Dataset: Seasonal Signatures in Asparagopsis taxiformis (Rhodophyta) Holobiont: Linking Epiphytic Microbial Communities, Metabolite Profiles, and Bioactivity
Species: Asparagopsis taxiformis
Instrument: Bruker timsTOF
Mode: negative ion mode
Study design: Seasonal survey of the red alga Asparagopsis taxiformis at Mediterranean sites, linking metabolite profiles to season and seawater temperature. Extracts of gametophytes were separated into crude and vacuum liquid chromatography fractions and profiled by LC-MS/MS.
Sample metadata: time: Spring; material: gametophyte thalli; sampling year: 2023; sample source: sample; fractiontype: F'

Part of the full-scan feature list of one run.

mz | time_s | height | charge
361.8681 | 13 | 1.2e3 | -
116.9509 | 19 | 1.4e3 | -
244.9065 | 19 | 1.2e3 | -
240.9181 | 28 | 5.3e3 | -
135.0301 | 28 | 4.9e3 | -
352.8341 | 28 | 4.5e3 | -
258.9283 | 28 | 4.5e3 | -
116.9832 | 28 | 4.0e3 | -
240.9014 | 28 | 3.9e3 | -
145.0146 | 28 | 3.8e3 | -
142.9984 | 28 | 3.2e3 | -
224.9063 | 30 | 5.4e3 | -
138.9227 | 30 | 5.3e3 | -
124.9882 | 30 | 5.2e3 | -
406.6793 | 30 | 5.1e3 | -
136.9246 | 30 | 5.0e3 | -
396.7417 | 30 | 4.9e3 | -
447.7732 | 30 | 4.8e3 | -
236.9058 | 30 | 4.5e3 | -
113.0243 | 30 | 3.9e3 | -
290.8341 | 30 | 3.7e3 | -
154.9989 | 30 | 3.6e3 | -
157.0143 | 30 | 3.6e3 | -
139.0040 | 30 | 3.6e3 | -
417.7947 | 30 | 3.6e3 | -
340.8705 | 30 | 3.5e3 | -
494.6408 | 32 | 5.4e3 | -
318.8469 | 32 | 5.4e3 | -
298.8385 | 32 | 5.3e3 | -
397.7888 | 32 | 5.3e3 | -
316.7437 | 32 | 4.8e3 | -
304.8321 | 32 | 4.8e3 | -
574.5860 | 32 | 4.7e3 | -
218.9131 | 32 | 4.4e3 | -
312.8237 | 32 | 4.2e3 | -
414.8498 | 32 | 4.2e3 | -
404.6818 | 32 | 3.9e3 | -
312.8353 | 32 | 3.8e3 | -
404.7837 | 32 | 3.8e3 | -
404.7647 | 32 | 3.8e3 | -
496.6374 | 32 | 3.7e3 | -
197.0096 | 32 | 3.7e3 | -
116.9289 | 32 | 3.5e3 | -
296.8413 | 32 | 3.3e3 | -
111.0093 | 32 | 3.3e3 | -
308.8007 | 32 | 3.2e3 | -
406.7599 | 34 | 5.0e3 | -
408.7582 | 34 | 4.9e3 | -
310.8390 | 34 | 3.4e3 | -
216.9149 | 34 | 3.4e3 | -
267.8209 | 35 | 4.9e3 | -
302.7894 | 35 | 4.9e3 | -
304.7875 | 35 | 3.0e3 | -
255.2338 | 35 | 2.4e3 | -
269.8187 | 35 | 2.1e3 | -
445.7755 | 35 | 2.0e3 | -
375.6060 | 37 | 3.5e3 | -
296.6878 | 39 | 4.9e3 | -
294.6894 | 39 | 4.8e3 | -
298.6860 | 39 | 2.3e3 | -
342.6760 | 39 | 1.4e3 | -
169.9018 | 41 | 5.2e3 | -
448.6718 | 41 | 4.0e3 | -
132.9822 | 41 | 2.4e3 | -
173.8969 | 41 | 1.6e3 | -
444.6760 | 42 | 5.0e3 | -
528.5988 | 42 | 2.0e3 | -
202.9880 | 43 | 5.3e3 | -
526.6004 | 43 | 2.0e3 | -
232.9291 | 43 | 1.7e3 | -
219.8850 | 45 | 3.2e3 | -
354.8303 | 45 | 1.7e3 | -
367.7682 | 46 | 1.3e3 | -
170.9438 | 47 | 4.7e3 | -
372.8245 | 47 | 2.0e3 | -
230.8490 | 48 | 5.1e3 | -
228.8513 | 48 | 2.9e3 | -
355.8294 | 48 | 2.4e3 | -
300.7388 | 48 | 2.1e3 | -
414.8492 | 48 | 1.7e3 | -
336.7547 | 48 | 1.6e3 | -
254.7500 | 48 | 1.3e3 | -
248.7560 | 48 | 1.2e3 | -
298.7405 | 50 | 4.5e3 | -
296.7424 | 50 | 2.4e3 | -
386.7386 | 50 | 2.3e3 | -
323.8564 | 50 | 1.2e3 | -
388.7365 | 50 | 1.1e3 | -
179.0383 | 50 | 1.1e3 | -
232.8471 | 51 | 2.2e3 | -
369.8444 | 52 | 1.8e3 | -
218.0070 | 55 | 4.8e3 | -
220.9964 | 55 | 1.6e3 | -
352.8410 | 59 | 1.7e3 | -
282.8710 | 63 | 2.2e3 | -
340.9127 | 66 | 1.3e3 | -
382.8184 | 67 | 2.0e3 | -
219.9075 | 67 | 1.9e3 | -
322.8632 | 69 | 3.0e3 | -
298.9019 | 69 | 1.9e3 | -
